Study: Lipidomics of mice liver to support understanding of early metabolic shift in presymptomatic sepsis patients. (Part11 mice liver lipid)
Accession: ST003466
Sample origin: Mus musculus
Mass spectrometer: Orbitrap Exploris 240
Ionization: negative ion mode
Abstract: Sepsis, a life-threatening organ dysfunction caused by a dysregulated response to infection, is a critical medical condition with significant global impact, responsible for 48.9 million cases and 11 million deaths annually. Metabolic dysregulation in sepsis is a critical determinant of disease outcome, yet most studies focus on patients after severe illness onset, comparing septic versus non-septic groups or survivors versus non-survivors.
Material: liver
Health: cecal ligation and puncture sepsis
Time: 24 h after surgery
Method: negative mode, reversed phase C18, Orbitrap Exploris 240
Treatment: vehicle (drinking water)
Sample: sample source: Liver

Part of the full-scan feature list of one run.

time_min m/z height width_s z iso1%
6.55 661.109 2.6e5 5 1 57
6.55 201.071 2.3e5 7 - -
6.55 567.088 2.1e5 5 - -
6.55 446.906 1.0e5 12 - -
6.55 227.492 8.0e4 9 - -
6.56 592.194 1.5e5 4 - -
6.56 590.197 1.5e5 3 - -
6.56 783.061 1.2e5 6 - -
6.56 852.509 9.9e4 5 - -
6.56 760.495 7.8e4 5 - -
6.56 365.884 7.5e4 9 - -
6.57 569.195 3.8e5 7 1 42
6.57 215.868 3.4e5 12 - -
6.57 856.532 1.7e5 8 - -
6.57 544.194 1.2e5 7 - -
6.57 252.927 1.2e5 7 - -
6.57 228.846 7.9e4 7 - -
6.58 551.186 1.9e5 7 - -
6.58 790.512 1.9e5 9 1 56
6.58 274.960 1.2e5 13 - -
6.59 434.872 1.6e5 15 - -
6.59 222.028 1.6e5 9 - -
6.59 605.380 1.5e5 8 - -
6.59 778.515 1.2e5 7 1 43
6.59 502.137 1.1e5 7 - -
6.59 321.904 1.1e5 5 - -
6.59 204.957 8.5e4 6 - -
6.59 294.953 7.5e4 7 - -
6.59 293.179 7.5e4 5 - -
6.60 372.901 2.8e5 8 - -
6.60 570.846 2.4e5 8 - -
6.60 343.995 2.1e5 9 - -
6.60 248.900 1.9e5 15 - -
6.60 322.887 1.5e5 7 - -
6.60 599.228 1.4e5 6 - -
6.60 504.247 1.4e5 5 - -
6.60 246.852 1.1e5 5 - -
6.60 456.862 9.3e4 7 - -
6.60 308.907 9.1e4 5 - -
6.60 446.845 8.7e4 4 - -
6.60 310.871 8.3e4 5 - -
6.60 320.886 8.0e4 7 - -
6.60 817.534 7.9e4 5 - -
6.60 394.891 7.6e4 4 - -
6.61 931.678 4.9e5 7 1 60
6.61 440.889 4.5e5 7 - -
6.61 530.270 4.2e5 5 1 44
6.61 288.936 4.2e5 11 1 17
6.61 486.280 3.9e5 5 1 43
6.61 514.275 3.8e5 6 1 44
6.61 248.960 3.3e5 7 - -
6.61 485.273 3.0e5 5 - -
6.61 571.192 2.5e5 7 - -
6.61 531.238 2.3e5 7 1 24
6.61 593.335 2.3e5 7 - -
6.61 508.876 2.3e5 8 - -
6.61 502.859 2.0e5 6 - -
6.61 297.153 1.9e5 6 - -
6.61 217.865 1.9e5 12 - -
6.61 529.279 1.7e5 5 - -
6.61 563.228 1.6e5 5 - -
6.61 576.864 1.6e5 7 - -
6.61 229.874 1.5e5 28 - -
6.61 528.238 1.4e5 5 - -
6.61 248.849 1.4e5 6 - -
6.61 241.946 1.2e5 7 - -
6.61 561.374 1.2e5 6 1 41
6.61 561.229 1.2e5 3 - -
6.61 552.181 1.1e5 3 - -
6.61 541.234 1.0e5 5 - -
6.61 265.148 9.4e4 13 - -
6.61 562.228 8.7e4 4 - -
6.61 505.351 8.2e4 6 - -
6.61 305.215 8.1e4 7 - -
6.62 235.926 4.0e5 10 - -
6.62 531.350 3.9e5 5 1 39
6.62 239.949 3.9e5 8 - -
6.62 545.346 3.9e5 6 1 35
6.62 610.253 3.6e5 5 1 36
6.62 325.184 3.5e5 11 1 22
6.62 311.169 3.5e5 7 1 32
6.62 225.897 3.3e5 8 - -
6.62 310.931 3.1e5 16 - -
6.62 378.918 2.4e5 6 - -
6.62 519.327 2.4e5 7 1 31
6.62 339.200 2.0e5 7 1 16
6.62 226.966 1.8e5 7 - -
6.62 544.350 1.7e5 7 - -
6.62 575.357 1.6e5 6 - -
6.62 545.232 1.5e5 4 - -
6.62 529.238 1.5e5 5 - -
6.62 277.184 1.4e5 9 - -
6.62 638.833 1.2e5 14 - -
6.62 544.233 1.2e5 5 - -
6.62 291.200 1.2e5 6 - -
6.62 530.240 1.1e5 5 - -
6.62 565.330 1.1e5 6 - -
6.62 316.887 1.0e5 6 - -
6.62 930.682 1.0e5 6 - -
6.62 574.361 1.0e5 5 - -
